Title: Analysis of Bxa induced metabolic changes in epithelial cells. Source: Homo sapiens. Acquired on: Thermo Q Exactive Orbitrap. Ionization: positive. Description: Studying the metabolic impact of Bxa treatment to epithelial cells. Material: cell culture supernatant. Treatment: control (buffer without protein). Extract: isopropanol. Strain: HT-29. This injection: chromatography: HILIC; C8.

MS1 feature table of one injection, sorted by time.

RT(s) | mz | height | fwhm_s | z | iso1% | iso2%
261 | 544.175 | 2.6e4 | 7 | - | - | -
262 | 339.049 | 9.5e4 | 39 | - | - | -
264 | 288.280 | 2.5e4 | 5 | - | - | -
265 | 232.044 | 8.6e4 | 51 | - | - | -
265 | 323.094 | 2.1e4 | 4 | - | - | -
265 | 181.038 | 1.3e5 | 62 | - | - | -
266 | 309.114 | 8.2e4 | 8 | - | - | -
266 | 230.047 | 7.3e4 | 45 | - | - | -
266 | 234.041 | 4.1e4 | 48 | - | - | -
266 | 325.112 | 3.4e4 | 6 | - | - | -
266 | 196.067 | 3.4e4 | 32 | - | - | -
266 | 313.546 | 2.4e4 | 36 | - | - | -
266 | 194.070 | 3.4e4 | 38 | - | - | -
266 | 243.098 | 2.6e4 | 10 | - | - | -
267 | 445.056 | 5.1e4 | 44 | - | - | -
267 | 310.116 | 2.0e4 | 6 | - | - | -
268 | 203.053 | 4.2e4 | 9 | - | - | -
268 | 615.231 | 1.3e5 | 6 | 1 | 33 | 7
268 | 177.102 | 1.1e5 | 14 | - | - | -
268 | 263.121 | 6.4e4 | 11 | - | - | -
268 | 658.067 | 2.7e4 | 3 | - | - | -
268 | 173.453 | 2.0e4 | 6 | - | - | -
268 | 230.141 | 1.2e5 | 9 | 1 | 10 | -
268 | 279.116 | 6.8e4 | 13 | - | - | -
268 | 233.092 | 5.9e4 | 9 | - | - | -
268 | 617.247 | 5.8e4 | 5 | 1 | 36 | -
268 | 658.511 | 4.8e4 | 25 | 1 | 34 | -
268 | 322.122 | 4.7e4 | 12 | 1 | 36 | -
268 | 77.281 | 4.5e4 | 10 | - | - | -
268 | 77.282 | 4.2e4 | 9 | - | - | -
268 | 644.495 | 3.5e4 | 30 | - | - | -
268 | 128.053 | 2.9e4 | 9 | - | - | -
268 | 404.141 | 2.9e4 | 7 | - | - | -
268 | 312.134 | 2.4e4 | 6 | - | - | -
269 | 91.055 | 2.1e4 | 8 | - | - | -
270 | 341.117 | 3.3e4 | 12 | - | - | -
270 | 399.023 | 2.3e4 | 3 | - | - | -
270 | 198.185 | 2.0e5 | 4 | - | - | -
270 | 309.116 | 1.8e5 | 4 | 1 | 17 | -
270 | 312.126 | 1.6e5 | 9 | - | - | -
270 | 309.117 | 1.6e5 | 7 | 1 | 19 | -
270 | 325.113 | 7.6e4 | 7 | - | - | -
270 | 232.153 | 5.8e4 | 11 | - | - | -
270 | 174.058 | 5.8e4 | 9 | - | - | -
270 | 323.097 | 4.2e4 | 4 | - | - | -
270 | 288.280 | 3.9e4 | 4 | - | - | -
270 | 288.281 | 3.9e4 | 8 | - | - | -
270 | 323.118 | 3.4e4 | 5 | - | - | -
271 | 376.110 | 2.5e4 | 11 | - | - | -
271 | 309.118 | 1.7e5 | 2 | - | - | -
271 | 288.299 | 3.6e4 | 17 | - | - | -
272 | 326.105 | 4.4e4 | 10 | - | - | -
272 | 652.516 | 3.0e4 | 8 | - | - | -
272 | 510.137 | 2.3e4 | 7 | - | - | -
272 | 235.108 | 1.9e4 | 13 | - | - | -
272 | 178.086 | 1.2e5 | 12 | 1 | 12 | -
272 | 309.135 | 1.1e5 | 9 | 1 | 16 | -
272 | 327.118 | 6.1e4 | 15 | 1 | 19 | -
272 | 275.139 | 2.9e4 | 9 | - | - | -
273 | 702.537 | 3.2e4 | 20 | - | - | -
273 | 550.629 | 3.5e4 | 3 | 1 | 55 | -
273 | 173.454 | 2.1e4 | 2 | - | - | -
273 | 323.117 | 3.1e4 | 2 | - | - | -
274 | 316.332 | 1.9e4 | 4 | - | - | -
274 | 182.081 | 4.3e4 | 6 | - | - | -
275 | 150.055 | 1.4e5 | 6 | - | - | -
276 | 420.348 | 4.0e4 | 6 | 1 | 30 | -
276 | 688.521 | 3.0e4 | 16 | - | - | -
276 | 137.046 | 2.0e4 | 9 | - | - | -
277 | 158.027 | 1.3e5 | 26 | - | - | -
277 | 289.288 | 1.9e4 | 6 | - | - | -
277 | 174.055 | 1.0e5 | 7 | - | - | -
277 | 323.095 | 2.5e4 | 2 | - | - | -
278 | 310.126 | 4.1e4 | 8 | - | - | -
278 | 316.334 | 2.2e4 | 2 | - | - | -
279 | 288.298 | 6.0e4 | 4 | - | - | -
279 | 378.149 | 3.4e4 | 10 | - | - | -
279 | 309.119 | 3.1e4 | 3 | - | - | -
279 | 316.332 | 2.4e4 | 3 | - | - | -
279 | 392.316 | 9.9e4 | 6 | 1 | 22 | -
279 | 89.507 | 9.3e4 | 4 | - | - | -
279 | 203.931 | 8.0e4 | 2 | - | - | -
279 | 205.928 | 4.4e4 | 2 | - | - | -
279 | 141.959 | 4.1e4 | 4 | - | - | -
279 | 113.964 | 3.7e4 | 3 | - | - | -
279 | 144.938 | 2.0e4 | 5 | - | - | -
279 | 154.990 | 1.9e4 | 4 | - | - | -
280 | 131.930 | 2.1e4 | 3 | - | - | -
280 | 150.055 | 1.7e5 | 3 | - | - | -
281 | 286.274 | 1.1e5 | 10 | - | - | -
281 | 316.285 | 9.2e4 | 9 | 1 | 18 | -
281 | 288.299 | 8.7e4 | 7 | - | - | -
281 | 186.222 | 5.8e4 | 11 | 1 | 14 | -
281 | 396.196 | 2.9e4 | 19 | - | - | -
281 | 402.358 | 2.1e4 | 5 | - | - | -
281 | 276.075 | 7.0e4 | 7 | - | - | -
281 | 314.306 | 3.5e4 | 12 | 1 | 25 | -
281 | 316.332 | 3.1e4 | 7 | 1 | 22 | -
281 | 304.285 | 2.9e4 | 8 | - | - | -
281 | 202.217 | 2.0e4 | 11 | - | - | -
282 | 318.328 | 9.2e4 | 11 | 1 | 8 | -
282 | 344.316 | 3.1e4 | 11 | 1 | 22 | -
282 | 258.279 | 2.5e4 | 8 | 1 | 21 | -
282 | 332.316 | 6.8e4 | 12 | - | - | -
282 | 284.331 | 2.5e4 | 11 | 1 | 29 | -
282 | 130.159 | 1.8e5 | 16 | - | - | -
282 | 225.160 | 4.0e4 | 16 | - | - | -
282 | 374.327 | 3.7e4 | 10 | 1 | 28 | -
282 | 256.176 | 2.4e4 | 9 | - | - | -
283 | 239.149 | 1.6e5 | 9 | 1 | 9 | -
283 | 272.295 | 8.5e4 | 6 | 1 | 15 | -
283 | 260.165 | 5.0e4 | 15 | 1 | 22 | 21
283 | 309.117 | 2.7e4 | 2 | - | - | -
283 | 287.278 | 2.0e4 | 9 | - | - | -
283 | 344.353 | 2.5e4 | 9 | - | - | -
283 | 72.072 | 2.4e4 | 12 | - | - | -
283 | 302.269 | 2.4e4 | 11 | - | - | -
284 | 180.087 | 1.4e5 | 2 | - | - | -
284 | 360.348 | 2.8e4 | 11 | - | - | -
284 | 72.073 | 1.9e4 | 14 | - | - | -
284 | 309.117 | 2.7e4 | 5 | - | - | -
285 | 280.191 | 3.7e4 | 7 | 1 | 19 | -
285 | 251.047 | 2.2e4 | 3 | - | - | -
286 | 144.982 | 6.7e4 | 26 | - | - | -
287 | 203.081 | 9.7e4 | 32 | - | - | -
287 | 127.039 | 6.3e4 | 4 | - | - | -
288 | 378.161 | 1.2e5 | 6 | 1 | 13 | -
288 | 97.028 | 6.0e4 | 12 | - | - | -
288 | 732.547 | 2.0e4 | 19 | - | - | -
289 | 367.238 | 1.1e5 | 2 | 1 | 25 | -
289 | 203.081 | 1.1e5 | 7 | - | - | -
289 | 211.108 | 5.5e4 | 7 | - | - | -
289 | 196.170 | 1.6e5 | 28 | - | - | -
289 | 517.331 | 1.3e5 | 2 | 1 | 31 | 6
289 | 500.304 | 8.1e4 | 2 | 1 | 36 | -
289 | 464.283 | 7.8e4 | 3 | 1 | 30 | -
289 | 130.050 | 6.3e4 | 9 | - | - | -
289 | 126.022 | 3.2e4 | 2 | - | - | -
290 | 482.294 | 4.4e4 | 3 | 1 | 29 | -
290 | 482.267 | 2.6e4 | 2 | 1 | 30 | -
290 | 168.033 | 2.3e4 | 2 | - | - | -
290 | 109.028 | 2.2e4 | 12 | - | - | -
290 | 162.076 | 5.2e4 | 14 | - | - | -
290 | 356.942 | 3.8e4 | 5 | - | - | -
290 | 354.945 | 3.6e4 | 6 | - | - | -
291 | 151.061 | 7.6e4 | 6 | 1 | 8 | -
291 | 118.065 | 6.6e4 | 25 | - | - | -
291 | 221.941 | 2.0e4 | 13 | - | - | -
291 | 203.931 | 5.0e4 | 14 | - | - | -
291 | 163.060 | 4.5e4 | 13 | - | - | -
291 | 290.123 | 4.4e4 | 25 | 1 | 16 | -
291 | 283.104 | 3.9e4 | 7 | - | - | -
291 | 196.170 | 1.6e5 | 2 | - | - | -
291 | 85.028 | 7.2e4 | 13 | - | - | -
291 | 113.964 | 7.0e4 | 3 | - | - | -
291 | 275.993 | 5.3e4 | 11 | 1 | 13 | -
292 | 158.027 | 1.8e5 | 4 | 1 | 6 | -
292 | 127.039 | 7.7e4 | 12 | - | - | -
292 | 309.116 | 2.7e4 | 4 | - | - | -
292 | 145.050 | 1.2e5 | 13 | - | - | -
292 | 306.991 | 8.8e4 | 11 | 1 | 9 | 36
292 | 354.080 | 5.7e4 | 3 | 1 | 17 | -
292 | 205.928 | 3.2e4 | 14 | - | - | -
292 | 181.090 | 2.9e4 | 12 | - | - | -
292 | 283.975 | 2.2e4 | 11 | - | - | -
292 | 312.803 | 2.0e4 | 12 | - | - | -
292 | 89.507 | 1.9e5 | 4 | - | - | -
292 | 342.968 | 4.8e4 | 9 | - | - | -
292 | 154.990 | 3.9e4 | 8 | - | - | -
292 | 344.965 | 3.6e4 | 8 | - | - | -
292 | 150.020 | 3.3e4 | 4 | - | - | -
292 | 229.988 | 3.2e4 | 13 | - | - | -
293 | 410.051 | 8.5e4 | 11 | - | - | -
293 | 280.996 | 3.5e4 | 9 | - | - | -
293 | 446.028 | 2.6e4 | 11 | 1 | 17 | 40
293 | 155.974 | 2.2e4 | 6 | - | - | -
293 | 118.065 | 6.9e4 | 3 | - | - | -
293 | 325.113 | 2.6e4 | 7 | - | - | -
294 | 204.087 | 4.2e4 | 10 | - | - | -
294 | 144.066 | 1.8e5 | 3 | 1 | 6 | -
294 | 309.137 | 3.0e4 | 15 | - | - | -
295 | 533.326 | 6.0e4 | 3 | 1 | 34 | -
295 | 158.027 | 2.0e5 | 4 | - | - | -
295 | 234.990 | 2.3e4 | 8 | - | - | -
296 | 271.093 | 4.9e4 | 8 | 1 | 18 | -
296 | 196.170 | 1.6e5 | 4 | - | - | -
296 | 203.081 | 1.2e5 | 4 | - | - | -
297 | 98.512 | 4.1e4 | 10 | - | - | -
297 | 233.956 | 3.4e4 | 7 | - | - | -
297 | 746.563 | 2.1e4 | 26 | - | - | -
297 | 243.134 | 1.1e5 | 7 | 1 | 10 | -
297 | 351.101 | 5.7e4 | 5 | 1 | 19 | -
297 | 669.205 | 2.3e4 | 5 | 1 | 40 | -
298 | 309.116 | 3.2e4 | 7 | - | - | -
298 | 790.589 | 2.3e4 | 12 | 1 | 42 | -
298 | 214.083 | 2.0e4 | 13 | - | - | -
298 | 196.170 | 1.8e5 | 2 | - | - | -
298 | 217.082 | 3.8e4 | 10 | - | - | -
299 | 627.535 | 2.2e4 | 3 | 1 | 41 | -
300 | 265.103 | 3.0e4 | 10 | - | - | -
300 | 776.573 | 2.7e4 | 9 | - | - | -
301 | 368.164 | 4.2e4 | 12 | - | - | -
301 | 195.123 | 3.4e4 | 42 | - | - | -
301 | 309.118 | 2.2e4 | 10 | - | - | -
301 | 102.128 | 9.9e4 | 24 | - | - | -
301 | 320.134 | 4.9e4 | 7 | - | - | -
302 | 196.170 | 2.0e5 | 4 | - | - | -
302 | 643.226 | 3.1e4 | 11 | - | - | -
303 | 600.469 | 2.4e4 | 42 | - | - | -
303 | 500.152 | 4.4e4 | 8 | 1 | 25 | -
303 | 548.504 | 4.3e4 | 23 | - | - | -
303 | 424.364 | 2.8e4 | 42 | - | - | -
303 | 438.379 | 5.1e4 | 48 | - | - | -
303 | 223.081 | 2.3e4 | 12 | - | - | -
303 | 352.064 | 2.2e4 | 4 | - | - | -
304 | 515.170 | 2.6e4 | 12 | - | - | -
304 | 216.085 | 1.3e5 | 56 | - | - | -
304 | 118.065 | 9.6e4 | 45 | - | - | -
304 | 212.074 | 3.8e4 | 56 | - | - | -
304 | 381.112 | 7.7e4 | 9 | - | - | -
304 | 449.149 | 5.1e4 | 3 | 1 | 22 | -
304 | 107.070 | 2.1e4 | 64 | - | - | -
304 | 471.131 | 2.1e4 | 2 | - | - | -
305 | 466.176 | 1.5e5 | 3 | 1 | 20 | -
305 | 391.285 | 3.0e4 | 57 | 1 | 35 | -
305 | 141.000 | 6.6e4 | 50 | - | - | -
305 | 204.056 | 4.5e4 | 27 | - | - | -
306 | 268.104 | 1.9e5 | 6 | 1 | 11 | -
306 | 152.057 | 1.0e5 | 6 | - | - | -
306 | 403.094 | 2.3e4 | 9 | - | - | -
306 | 426.170 | 2.1e4 | 10 | - | - | -
306 | 227.175 | 3.5e4 | 6 | - | - | -
306 | 309.138 | 3.3e4 | 15 | - | - | -
306 | 556.442 | 3.1e4 | 39 | - | - | -
306 | 527.435 | 2.1e4 | 39 | - | - | -
306 | 264.077 | 1.9e4 | 11 | - | - | -
307 | 320.161 | 6.4e4 | 7 | 1 | 18 | -
307 | 209.102 | 3.6e4 | 12 | - | - | -
307 | 184.060 | 1.9e4 | 26 | - | - | -
308 | 482.406 | 6.6e4 | 49 | - | - | -
308 | 496.421 | 2.5e4 | 44 | - | - | -
308 | 663.454 | 2.5e4 | 34 | 1 | 52 | -
308 | 260.074 | 2.2e4 | 12 | - | - | -
308 | 250.988 | 9.7e4 | 39 | - | - | -
309 | 483.377 | 4.1e4 | 4 | 2 | 58 | -
309 | 512.416 | 3.2e4 | 46 | - | - | -
310 | 283.175 | 1.6e5 | 8 | - | - | -
310 | 166.072 | 9.5e4 | 6 | 1 | 9 | -
310 | 680.481 | 2.1e4 | 33 | - | - | -
310 | 229.118 | 1.9e4 | 8 | - | - | -
310 | 263.074 | 2.0e5 | 18 | - | - | -
310 | 147.076 | 2.2e4 | 27 | - | - | -
311 | 436.227 | 2.2e4 | 3 | 1 | 33 | -
311 | 280.150 | 3.1e4 | 7 | - | - | -
311 | 158.096 | 2.2e4 | 24 | - | - | -
311 | 419.317 | 2.1e4 | 9 | - | - | -
312 | 257.075 | 1.6e5 | 7 | 1 | 9 | -
312 | 383.116 | 7.0e4 | 28 | - | - | -
312 | 458.322 | 2.7e4 | 5 | - | - | -
313 | 260.113 | 4.4e4 | 7 | - | - | -
313 | 213.960 | 3.4e4 | 14 | - | - | -
314 | 368.095 | 6.9e4 | 3 | 1 | 17 | -
314 | 228.196 | 1.5e5 | 39 | - | - | -
314 | 244.191 | 3.6e4 | 35 | - | - | -
314 | 468.390 | 3.2e4 | 45 | 1 | 31 | -
314 | 125.071 | 2.6e4 | 32 | - | - | -
314 | 374.171 | 2.0e4 | 28 | - | - | -
315 | 187.079 | 1.9e4 | 16 | - | - | -
315 | 384.115 | 6.7e4 | 9 | 1 | 21 | -
315 | 226.180 | 3.6e4 | 34 | - | - | -
315 | 307.027 | 1.9e4 | 19 | - | - | -
316 | 466.317 | 4.5e4 | 5 | 1 | 30 | -
316 | 399.251 | 8.0e4 | 42 | - | - | -
316 | 576.535 | 7.0e4 | 15 | 1 | 37 | -
316 | 271.093 | 5.2e4 | 6 | 1 | 13 | -
316 | 540.447 | 2.3e4 | 46 | - | - | -
316 | 210.058 | 2.1e4 | 56 | - | - | -
317 | 100.076 | 5.0e4 | 37 | - | - | -
317 | 455.346 | 2.5e4 | 4 | 2 | 57 | -
317 | 198.076 | 2.3e4 | 20 | - | - | -
317 | 258.117 | 2.0e4 | 5 | - | - | -
317 | 233.063 | 6.0e4 | 9 | - | - | -
317 | 338.212 | 5.8e4 | 3 | 1 | 22 | -
317 | 128.071 | 5.5e4 | 8 | - | - | -
317 | 448.338 | 3.9e4 | 10 | 2 | 48 | -
317 | 236.055 | 2.8e4 | 5 | - | - | -
317 | 212.103 | 2.6e4 | 6 | - | - | -
318 | 257.113 | 1.8e5 | 5 | - | - | -
318 | 505.390 | 7.4e4 | 4 | 2 | 54 | -
318 | 145.097 | 3.6e4 | 5 | - | - | -
318 | 273.254 | 3.3e4 | 26 | - | - | -
318 | 203.103 | 2.0e4 | 7 | - | - | -
318 | 123.080 | 2.0e4 | 45 | - | - | -
318 | 394.353 | 1.9e4 | 45 | - | - | -
319 | 159.969 | 1.5e5 | 2 | - | - | -
319 | 131.930 | 1.2e5 | 2 | - | - | -
319 | 287.889 | 8.0e4 | 2 | - | - | -
319 | 184.986 | 6.7e4 | 2 | - | - | -
319 | 98.512 | 6.2e4 | 2 | - | - | -
319 | 223.988 | 5.6e4 | 51 | - | - | -
319 | 139.963 | 5.1e4 | 2 | - | - | -
319 | 149.940 | 4.9e4 | 2 | - | - | -
319 | 139.988 | 4.8e4 | 2 | - | - | -
319 | 522.598 | 4.6e4 | 5 | 1 | 38 | -
319 | 277.860 | 4.6e4 | 2 | - | - | -
319 | 97.969 | 4.4e4 | 2 | - | - | -
319 | 708.512 | 4.1e4 | 29 | - | - | -
319 | 133.927 | 3.6e4 | 2 | - | - | -
319 | 328.892 | 2.9e4 | 2 | - | - | -
319 | 140.962 | 2.8e4 | 2 | - | - | -
319 | 318.887 | 2.8e4 | 2 | - | - | -
319 | 308.858 | 2.5e4 | 1 | - | - | -
319 | 186.981 | 2.4e4 | 9 | - | - | -
319 | 77.999 | 2.0e4 | 2 | - | - | -
319 | 154.990 | 4.9e4 | 2 | - | - | -
319 | 227.175 | 4.7e4 | 5 | 1 | 14 | -
319 | 138.995 | 2.7e4 | 2 | - | - | -
320 | 200.972 | 2.4e4 | 55 | - | - | -
320 | 203.081 | 1.2e5 | 83 | - | - | -
320 | 282.099 | 4.4e4 | 8 | - | - | -
320 | 229.199 | 2.2e4 | 35 | - | - | -
321 | 288.119 | 1.9e4 | 10 | - | - | -
321 | 441.330 | 6.1e4 | 5 | 1 | 16 | -
321 | 318.191 | 1.9e4 | 32 | - | - | -
321 | 80.948 | 1.9e4 | 18 | - | - | -
322 | 303.078 | 5.3e4 | 5 | 1 | 15 | -
322 | 296.046 | 5.1e4 | 26 | - | - | -
322 | 265.004 | 2.3e4 | 46 | - | - | -
322 | 491.375 | 3.3e4 | 4 | 2 | 49 | -
322 | 441.832 | 2.9e4 | 5 | 2 | 33 | -
322 | 392.146 | 2.2e4 | 4 | - | - | -
323 | 480.335 | 3.1e4 | 4 | 2 | 52 | -
323 | 331.109 | 1.1e5 | 16 | 1 | 19 | 5
324 | 245.948 | 3.9e4 | 9 | - | - | -
324 | 205.062 | 3.3e4 | 2 | - | - | -
324 | 696.650 | 3.2e4 | 6 | - | - | -
324 | 204.087 | 4.3e4 | 4 | - | - | -
325 | 245.074 | 8.9e4 | 9 | - | - | -
325 | 668.619 | 6.2e4 | 6 | 1 | 49 | -
325 | 640.588 | 4.6e4 | 6 | 1 | 42 | -
325 | 203.980 | 2.3e4 | 8 | - | - | -
326 | 277.118 | 3.8e4 | 6 | - | - | -
326 | 477.359 | 2.3e4 | 4 | 2 | 48 | -
326 | 205.073 | 2.6e4 | 6 | - | - | -
326 | 437.982 | 2.1e4 | 5 | - | - | -
327 | 527.403 | 7.4e4 | 4 | 2 | 65 | -
327 | 205.062 | 5.0e4 | 4 | - | - | -
327 | 144.009 | 1.9e4 | 9 | - | - | -
327 | 312.130 | 9.3e4 | 5 | 1 | 12 | -
327 | 183.086 | 2.6e4 | 8 | - | - | -
328 | 189.094 | 1.8e5 | 15 | - | - | -
329 | 334.112 | 2.8e4 | 4 | - | - | -
329 | 426.159 | 2.2e4 | 10 | - | - | -
329 | 263.027 | 2.1e4 | 9 | - | - | -
329 | 387.148 | 4.6e4 | 9 | - | - | -
329 | 470.351 | 3.0e4 | 12 | 2 | 53 | -
330 | 155.054 | 4.5e4 | 4 | - | - | -
330 | 454.184 | 7.8e4 | 3 | 1 | 33 | -
330 | 399.260 | 2.9e4 | 4 | - | - | -
330 | 293.113 | 2.0e4 | 5 | - | - | -
331 | 248.064 | 1.7e5 | 4 | 1 | 8 | -
331 | 221.042 | 3.2e4 | 10 | - | - | -
331 | 451.157 | 2.2e4 | 3 | - | - | -
331 | 112.050 | 4.5e4 | 5 | - | - | -
331 | 205.074 | 4.0e4 | 7 | - | - | -
331 | 205.076 | 2.1e4 | 4 | - | - | -
331 | 349.184 | 2.0e4 | 7 | - | - | -
332 | 380.165 | 9.3e4 | 3 | 1 | 28 | -
332 | 204.087 | 7.9e4 | 8 | 1 | 9 | -
332 | 222.097 | 5.8e4 | 9 | 1 | 9 | -
332 | 267.155 | 3.7e4 | 7 | - | - | -
332 | 463.343 | 4.2e4 | 6 | 2 | 52 | -
332 | 513.388 | 3.4e4 | 3 | 2 | 51 | -
332 | 186.076 | 3.3e4 | 9 | - | - | -
332 | 327.202 | 4.6e4 | 6 | 1 | 16 | -
333 | 652.515 | 4.4e4 | 5 | 1 | 44 | -
333 | 372.250 | 3.1e4 | 5 | 1 | 24 | -
333 | 502.348 | 2.4e4 | 4 | 2 | 58 | -
333 | 420.200 | 8.1e4 | 3 | 1 | 27 | -
333 | 276.108 | 2.3e4 | 5 | - | - | -
334 | 280.044 | 3.8e4 | 6 | - | - | -
334 | 443.175 | 2.3e4 | 5 | - | - | -
334 | 298.090 | 2.1e4 | 6 | - | - | -
334 | 392.316 | 4.5e4 | 7 | - | - | -
334 | 245.161 | 4.1e4 | 4 | - | - | -
335 | 768.554 | 2.3e4 | 3 | 1 | 52 | -
335 | 421.181 | 8.4e4 | 4 | 1 | 16 | -
335 | 394.180 | 6.0e4 | 2 | 1 | 28 | -
335 | 404.164 | 5.2e4 | 6 | 1 | 17 | -
335 | 223.082 | 2.2e4 | 6 | - | - | -
335 | 289.999 | 2.2e4 | 3 | - | - | -
336 | 136.062 | 1.5e5 | 3 | - | - | -
336 | 326.378 | 1.1e5 | 5 | 1 | 25 | -
336 | 155.081 | 4.2e4 | 5 | - | - | -
336 | 206.111 | 2.4e4 | 6 | - | - | -
336 | 113.964 | 1.6e5 | 4 | - | - | -
336 | 172.956 | 1.5e5 | 3 | - | - | -
336 | 89.507 | 1.3e5 | 3 | - | - | -
336 | 159.969 | 1.2e5 | 3 | - | - | -
336 | 283.011 | 1.2e5 | 5 | 1 | 8 | 15
